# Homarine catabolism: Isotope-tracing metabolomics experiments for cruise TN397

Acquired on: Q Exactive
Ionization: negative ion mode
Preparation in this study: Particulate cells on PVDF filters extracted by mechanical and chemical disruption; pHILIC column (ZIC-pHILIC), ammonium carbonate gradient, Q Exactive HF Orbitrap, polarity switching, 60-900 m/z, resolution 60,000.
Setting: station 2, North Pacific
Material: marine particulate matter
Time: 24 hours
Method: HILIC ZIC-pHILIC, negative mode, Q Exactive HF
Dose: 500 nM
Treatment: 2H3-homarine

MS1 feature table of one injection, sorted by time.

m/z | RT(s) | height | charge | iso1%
166.062 | 678 | 6.1e4 | - | -
183.067 | 678 | 5.6e4 | - | -
128.009 | 678 | 5.4e4 | - | -
169.098 | 678 | 5.3e4 | - | -
204.089 | 678 | 4.9e4 | - | -
112.003 | 678 | 4.8e4 | - | -
174.067 | 678 | 4.7e4 | - | -
112.998 | 679 | 1.8e5 | - | -
118.050 | 679 | 7.8e4 | - | -
61.998 | 680 | 1.3e5 | - | -
219.051 | 680 | 7.7e4 | - | -
286.912 | 680 | 7.1e4 | - | -
152.970 | 680 | 4.4e4 | - | -
143.107 | 681 | 1.6e5 | - | -
228.070 | 681 | 5.1e4 | - | -
143.034 | 681 | 4.7e4 | - | -
215.009 | 681 | 4.3e4 | - | -
215.033 | 682 | 6.6e4 | - | -
119.024 | 683 | 7.1e4 | - | -
135.067 | 683 | 6.1e4 | - | -
156.056 | 683 | 5.2e4 | - | -
135.970 | 683 | 5.1e4 | - | -
115.039 | 684 | 2.9e5 | - | -
138.032 | 684 | 1.4e5 | - | -
202.073 | 684 | 9.2e4 | - | -
152.046 | 684 | 6.7e4 | - | -
84.027 | 684 | 6.7e4 | - | -
199.170 | 684 | 4.4e4 | - | -
137.046 | 684 | 4.4e4 | - | -
90.009 | 685 | 2.1e5 | - | -
140.046 | 685 | 6.8e4 | - | -
148.961 | 685 | 6.1e4 | - | -
99.044 | 685 | 5.8e4 | - | -
94.931 | 685 | 4.1e4 | - | -
162.078 | 686 | 4.8e4 | - | -
148.051 | 687 | 3.3e5 | - | -
131.035 | 687 | 3.1e5 | - | -
133.059 | 687 | 9.0e4 | - | -
216.089 | 687 | 7.7e4 | - | -
135.055 | 687 | 7.4e4 | - | -
